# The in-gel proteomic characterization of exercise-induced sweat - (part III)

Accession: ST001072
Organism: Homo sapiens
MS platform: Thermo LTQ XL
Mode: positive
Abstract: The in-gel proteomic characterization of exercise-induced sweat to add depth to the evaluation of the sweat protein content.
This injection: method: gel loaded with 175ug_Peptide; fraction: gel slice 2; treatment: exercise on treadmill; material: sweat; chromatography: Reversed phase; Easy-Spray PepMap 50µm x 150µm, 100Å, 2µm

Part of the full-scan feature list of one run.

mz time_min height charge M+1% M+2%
671.765 9.92 8.8e2 - - -
624.789 9.92 8.8e2 - - -
585.913 9.92 7.3e2 - - -
450.874 9.92 6.3e2 - - -
784.748 9.92 6.1e2 - - -
428.891 9.92 5.6e2 - - -
488.808 9.92 4.6e2 - - -
497.865 10.08 7.6e2 - - -
394.302 10.08 6.9e2 - - -
620.806 10.08 6.6e2 - - -
431.087 10.08 6.3e2 - - -
560.812 10.08 5.6e2 - - -
519.805 10.08 4.9e2 - - -
832.763 10.08 4.8e2 - - -
361.891 10.08 4.7e2 - - -
577.777 10.19 4.6e2 - - -
366.885 10.30 1.0e3 - - -
369.860 10.30 7.1e2 - - -
779.748 10.30 6.5e2 - - -
414.271 10.30 6.2e2 - - -
615.759 10.30 4.9e2 - - -
593.805 10.39 1.1e3 - - -
578.839 10.39 1.1e3 - - -
449.880 10.39 7.3e2 - - -
683.820 10.39 6.2e2 - - -
655.807 10.45 8.6e2 - - -
797.758 10.45 8.2e2 - - -
452.864 10.45 7.6e2 - - -
381.874 10.45 7.2e2 - - -
584.794 10.45 6.8e2 - - -
575.783 10.45 6.7e2 - - -
356.844 10.56 8.4e2 - - -
779.725 10.56 7.9e2 - - -
866.760 10.64 9.9e2 - - -
722.777 10.64 6.8e2 - - -
496.882 10.73 1.2e3 - - -
637.779 10.73 9.5e2 - - -
587.842 10.73 7.1e2 - - -
354.891 10.73 6.7e2 - - -
678.812 10.73 4.7e2 - - -
605.842 10.80 1.1e3 - - -
470.829 10.80 7.5e2 - - -
411.947 10.80 7.2e2 - - -
402.983 10.80 7.0e2 - - -
450.875 10.80 6.3e2 - - -
435.908 10.88 9.0e2 - - -
633.794 10.88 8.3e2 - - -
619.842 10.88 6.9e2 - - -
477.862 10.88 6.5e2 - - -
517.790 10.95 1.2e3 - - -
611.834 10.95 9.0e2 - - -
670.859 10.95 8.6e2 - - -
388.873 10.95 8.3e2 - - -
465.842 10.95 7.9e2 - - -
389.861 10.95 5.4e2 - - -
602.796 11.10 1.3e3 - - -
448.878 11.21 6.5e3 - - -
705.743 11.21 8.8e2 - - -
744.728 11.21 7.4e2 - - -
507.821 11.36 1.5e3 - - -
765.753 11.36 1.3e3 - - -
594.809 11.36 1.3e3 - - -
483.847 11.36 9.2e2 - - -
506.836 11.51 1.9e3 - - -
742.748 11.51 1.4e3 - - -
378.918 11.51 1.3e3 - - -
755.744 11.51 1.0e3 - - -
623.792 11.51 9.2e2 - - -
452.855 11.67 2.4e3 - - -
720.826 11.77 2.6e3 - - -
606.773 11.77 2.4e3 - - -
461.849 11.77 1.5e3 - - -
439.868 11.92 9.3e3 - - -
535.850 11.92 6.0e3 - - -
360.915 11.92 4.9e3 - - -
587.855 12.05 2.8e3 - - -
525.848 12.05 2.6e3 - - -
595.830 12.05 2.6e3 - - -
1033.708 12.05 2.1e3 - - -
576.888 12.05 1.8e3 - - -
827.809 12.15 4.6e3 - - -
1017.740 12.15 4.4e3 - - -
581.891 12.15 3.7e3 - - -
875.743 12.15 2.4e3 - - -
421.004 12.21 5.1e3 - - -
569.825 12.21 3.8e3 - - -
379.917 12.26 1.3e4 - - -
454.901 12.26 6.1e3 - - -
829.781 12.26 3.9e3 - - -
442.908 12.26 3.8e3 - - -
484.853 12.26 3.6e3 - - -
781.765 12.26 3.5e3 - - -
750.784 12.26 2.6e3 - - -
775.809 12.31 8.6e3 - - -
927.756 12.31 4.9e3 - - -
724.814 12.31 4.7e3 - - -
502.825 12.31 4.3e3 - - -
560.813 12.31 3.7e3 - - -
408.920 12.31 3.6e3 - - -
354.895 12.31 3.4e3 - - -
590.869 12.31 2.9e3 - - -
810.827 12.31 2.8e3 - - -
572.866 12.37 2.1e4 - - -
674.853 12.37 8.2e3 - - -
619.807 12.37 5.3e3 - - -
761.760 12.37 5.0e3 - - -
468.911 12.37 5.0e3 - - -
496.867 12.37 4.6e3 - - -
1521.748 12.37 4.6e3 - - -
436.871 12.37 4.4e3 - - -
580.864 12.37 3.8e3 - - -
1095.716 12.37 3.6e3 - - -
708.841 12.39 2.2e4 - - -
509.875 12.39 1.7e4 - - -
838.782 12.39 7.2e3 - - -
745.787 12.39 5.9e3 - - -
868.779 12.39 5.4e3 - - -
881.763 12.39 5.2e3 - - -
770.778 12.39 4.8e3 - - -
631.800 12.39 4.4e3 - - -
425.960 12.39 3.4e3 - - -
431.918 12.47 1.1e4 - - -
586.876 12.47 1.0e4 - - -
706.803 12.47 8.4e3 - - -
823.765 12.47 7.2e3 - - -
720.812 12.47 7.0e3 - - -
722.852 12.47 6.2e3 - - -
660.876 12.47 5.4e3 - - -
1163.671 12.47 4.0e3 - - -
1071.672 12.47 4.0e3 - - -
716.797 12.47 3.9e3 - - -
425.901 12.47 3.6e3 - - -
708.819 12.47 3.1e3 - - -
1008.680 12.47 3.0e3 - - -
645.850 12.50 2.0e4 - - -
697.851 12.50 9.5e3 - - -
702.805 12.50 8.4e3 1 52 -
567.833 12.50 7.4e3 - - -
838.839 12.50 5.6e3 - - -
846.793 12.50 5.5e3 - - -
1118.745 12.50 5.3e3 - - -
1053.776 12.50 5.0e3 - - -
1041.742 12.50 4.9e3 - - -
1063.735 12.50 4.4e3 - - -
1114.730 12.58 1.2e4 - - -
639.833 12.58 1.0e4 - - -
1250.703 12.58 7.9e3 - - -
470.886 12.58 6.5e3 - - -
832.763 12.58 6.2e3 1 84 -
1102.731 12.58 5.8e3 - - -
568.871 12.58 5.3e3 - - -
816.843 12.58 5.2e3 - - -
1004.756 12.58 4.0e3 - - -
554.855 12.63 1.2e4 - - -
852.810 12.63 7.6e3 - - -
828.789 12.63 6.9e3 - - -
614.810 12.63 4.8e3 - - -
1118.703 12.63 4.8e3 - - -
1092.739 12.66 1.6e4 - - -
1020.740 12.66 1.2e4 - - -
702.865 12.66 1.2e4 - - -
734.845 12.66 8.3e3 - - -
1047.758 12.66 8.3e3 - - -
827.809 12.66 7.8e3 - - -
1026.757 12.66 7.3e3 - - -
1147.698 12.66 6.3e3 - - -
886.760 12.66 6.2e3 - - -
506.896 12.66 5.1e3 - - -
726.830 12.66 5.0e3 - - -
1177.715 12.66 4.8e3 - - -
1161.670 12.66 4.7e3 - - -
545.897 12.66 4.3e3 - - -
691.833 12.66 4.0e3 - - -
756.828 12.66 3.8e3 - - -
1228.716 12.69 1.1e4 - - -
1156.717 12.69 1.0e4 - - -
1166.669 12.69 1.0e4 - - -
988.785 12.69 7.5e3 - - -
466.872 12.69 5.2e3 - - -
797.799 12.69 4.9e3 - - -
1104.774 12.75 1.4e4 - - -
590.853 12.75 1.0e4 - - -
814.818 12.75 6.0e3 - - -
662.814 12.75 4.6e3 - - -
1124.691 12.75 3.7e3 - - -
432.851 12.75 3.2e3 - - -
959.741 12.78 6.9e3 - - -
850.834 12.78 6.9e3 - - -
1105.715 12.78 5.6e3 - - -
749.766 12.78 5.1e3 - - -
854.774 12.78 4.3e3 - - -
374.904 12.78 3.8e3 - - -
1234.732 12.80 1.7e4 - - -
748.789 12.80 1.2e4 - - -
602.847 12.80 6.7e3 - - -
756.799 12.80 6.3e3 - - -
410.914 12.80 5.2e3 - - -
856.788 12.80 3.8e3 - - -
482.856 12.83 1.4e4 - - -
848.796 12.83 1.3e4 - - -
352.898 12.83 1.2e4 - - -
836.800 12.83 9.6e3 - - -
552.938 12.83 7.4e3 - - -
1244.690 12.83 5.8e3 - - -
515.892 12.83 5.4e3 - - -
561.816 12.83 5.3e3 - - -
978.754 12.85 1.3e4 - - -
844.816 12.85 1.1e4 - - -
911.784 12.85 8.3e3 - - -
917.800 12.85 6.9e3 - - -
974.815 12.85 6.5e3 - - -
588.839 12.85 5.8e3 - - -
634.804 12.85 5.8e3 - - -
575.848 12.85 5.7e3 - - -
1136.719 12.85 4.8e3 - - -
1137.661 12.85 4.3e3 - - -
846.793 12.87 7.4e3 - - -
854.811 12.87 3.8e3 - - -
442.908 12.89 5.5e3 - - -
403.852 12.89 5.3e3 - - -
536.833 12.89 4.4e3 - - -
566.889 12.91 1.1e4 - - -
1014.724 12.91 6.5e3 - - -
797.800 12.91 4.9e3 - - -
1030.694 12.91 4.7e3 - - -
394.905 12.93 1.3e4 - - -
566.829 12.93 1.2e4 - - -
800.830 12.93 7.3e3 - - -
1240.749 12.93 6.9e3 - - -
1053.778 12.93 5.2e3 - - -
1000.775 12.93 3.4e3 - - -
946.804 12.95 9.1e3 - - -
828.840 12.95 7.4e3 - - -
1166.671 12.95 7.2e3 - - -
816.846 12.95 6.4e3 - - -
1036.713 12.95 5.8e3 - - -
725.869 12.95 5.5e3 - - -
1055.674 12.95 4.1e3 - - -
360.915 12.95 4.0e3 - - -
868.780 12.98 6.1e3 - - -
564.865 12.98 5.1e3 - - -
442.846 12.98 5.0e3 - - -
781.825 13.00 1.4e4 - - -
754.807 13.00 1.4e4 - - -
454.901 13.00 6.9e3 - - -
446.888 13.03 1.7e4 - - -
842.779 13.03 1.3e4 - - -
524.901 13.03 9.7e3 - - -
1183.733 13.03 8.6e3 - - -
881.763 13.03 7.1e3 - - -
1250.707 13.03 6.4e3 - - -
830.783 13.03 6.2e3 - - -
770.780 13.03 4.6e3 - - -
972.776 13.03 4.6e3 - - -
612.814 13.05 1.4e4 - - -
376.900 13.05 1.2e4 - - -
984.770 13.05 9.1e3 - - -
452.881 13.05 5.0e3 - - -
696.787 13.05 4.9e3 - - -
525.848 13.05 4.4e3 - - -
412.910 13.08 1.3e4 - - -
724.813 13.08 8.0e3 - - -
628.787 13.08 6.8e3 - - -
698.830 13.08 4.9e3 - - -
392.909 13.10 1.1e4 - - -
578.845 13.10 9.7e3 - - -
1118.744 13.10 4.6e3 - - -
1150.700 13.12 1.0e4 - - -
927.757 13.12 4.4e3 - - -
890.781 13.14 1.1e4 - - -
900.737 13.14 9.2e3 - - -
1163.669 13.14 8.4e3 - - -
700.825 13.14 8.3e3 - - -
421.004 13.14 7.7e3 - - -
440.870 13.18 6.9e3 - - -
596.839 13.18 3.8e3 - - -
540.814 13.19 6.7e3 - - -
1026.758 13.19 5.4e3 - - -
722.851 13.19 4.6e3 - - -
968.798 13.21 1.8e4 - - -
702.805 13.21 8.9e3 - - -
578.884 13.21 8.2e3 - - -
982.731 13.21 6.0e3 - - -
1043.664 13.21 5.0e3 - - -
1063.733 13.21 4.9e3 - - -
849.739 13.21 4.4e3 - - -
1154.716 13.21 4.3e3 - - -
884.765 13.25 1.6e4 - - -
712.821 13.25 1.4e4 - - -
852.810 13.27 9.1e3 - - -
902.734 13.27 6.2e3 - - -
764.763 13.27 5.1e3 - - -
706.842 13.28 9.1e3 - - -
1250.704 13.28 8.6e3 - - -
1014.723 13.28 7.4e3 - - -
1179.642 13.28 5.6e3 - - -
886.761 13.30 5.8e3 - - -
577.899 13.33 1.4e4 - - -
617.811 13.33 6.2e3 - - -
1147.696 13.33 6.2e3 - - -
984.770 13.33 6.0e3 - - -
1521.863 13.33 5.2e3 - - -
470.886 13.33 4.7e3 - - -
1521.798 13.39 5.9e3 - - -
466.872 13.39 4.5e3 - - -
1172.687 13.42 7.3e3 - - -
1011.722 13.42 6.6e3 - - -
674.853 13.42 5.3e3 - - -
1240.750 13.45 7.4e3 - - -
832.763 13.47 9.2e3 - - -
581.891 13.49 5.0e3 - - -
592.819 13.49 4.9e3 - - -
1108.712 13.51 1.1e4 - - -
860.789 13.51 9.3e3 - - -
620.828 13.51 8.9e3 - - -
1150.699 13.51 6.2e3 - - -
405.953 13.51 4.9e3 - - -
749.767 13.54 7.9e3 - - -
421.004 13.54 5.2e3 - - -
454.902 13.54 4.5e3 - - -
619.807 13.56 6.0e3 - - -
833.769 13.56 5.6e3 - - -
628.787 13.58 6.6e3 - - -
874.747 13.58 6.6e3 - - -
787.749 13.58 5.4e3 - - -
439.868 13.60 8.1e3 - - -
418.996 13.60 7.5e3 - - -
946.804 13.60 6.3e3 - - -
897.736 13.67 7.7e3 - - -
857.742 13.67 6.6e3 - - -
403.852 13.69 5.7e3 - - -
1079.613 13.71 4.1e3 - - -
421.862 13.71 3.4e3 - - -
1163.668 13.73 7.2e3 - - -
696.788 13.73 5.5e3 - - -
764.762 13.73 5.0e3 - - -
838.779 13.73 4.8e3 - - -
630.784 13.73 4.2e3 - - -
907.692 13.73 3.6e3 - - -
557.832 13.75 9.7e3 - - -
722.851 13.75 6.4e3 - - -
745.749 13.75 4.8e3 - - -
1085.646 13.77 6.6e3 - - -
726.853 13.79 5.2e3 - - -
553.855 13.81 7.1e3 - - -
682.906 13.81 4.6e3 - - -
400.985 13.81 4.4e3 - - -
606.772 13.81 3.9e3 - - -
470.886 13.83 6.5e3 - - -
578.883 13.83 6.1e3 - - -
436.871 13.85 6.2e3 - - -
765.738 13.85 5.4e3 - - -
816.844 13.85 3.6e3 - - -
1027.693 13.92 5.9e3 - - -
911.784 13.92 5.8e3 - - -
586.876 13.92 4.6e3 - - -
800.829 13.92 3.9e3 - - -
1033.712 13.95 6.6e3 - - -
415.037 13.98 5.8e3 - - -
763.799 13.98 4.1e3 - - -
588.838 14.00 7.7e3 - - -
535.849 14.02 5.0e3 - - -
1156.717 14.02 4.3e3 - - -
697.851 14.02 4.2e3 - - -
803.745 14.02 4.2e3 - - -
823.765 14.04 7.8e3 - - -
874.745 14.04 6.4e3 - - -
738.770 14.04 4.9e3 - - -
403.852 14.05 8.7e3 - - -
706.803 14.05 8.4e3 - - -
832.762 14.05 6.2e3 - - -
553.855 14.07 9.3e3 - - -
566.889 14.07 8.1e3 - - -
617.811 14.11 4.7e3 - - -
881.763 14.14 6.2e3 - - -
588.838 14.14 5.7e3 - - -
875.747 14.19 6.8e3 - - -
900.737 14.19 6.5e3 - - -
586.876 14.19 6.3e3 - - -
454.902 14.19 5.7e3 - - -
582.802 14.19 5.5e3 - - -
763.798 14.25 5.1e3 - - -
830.785 14.29 5.1e3 - - -
765.736 14.29 5.0e3 - - -
787.751 14.31 5.4e3 - - -
639.834 14.31 5.2e3 - - -
606.772 14.31 4.9e3 - - -
749.766 14.31 4.0e3 - - -
498.829 14.34 9.0e3 - - -
1163.669 14.34 8.4e3 - - -
1004.705 14.34 6.2e3 - - -
738.771 14.34 5.7e3 - - -
578.823 14.35 6.3e3 - - -
1017.739 14.35 6.2e3 - - -
664.731 14.35 5.3e3 - - -
756.802 14.35 3.8e3 - - -
1114.728 14.37 4.9e3 - - -
674.853 14.40 5.4e3 - - -
400.986 14.40 4.8e3 - - -
844.817 14.40 4.8e3 - - -
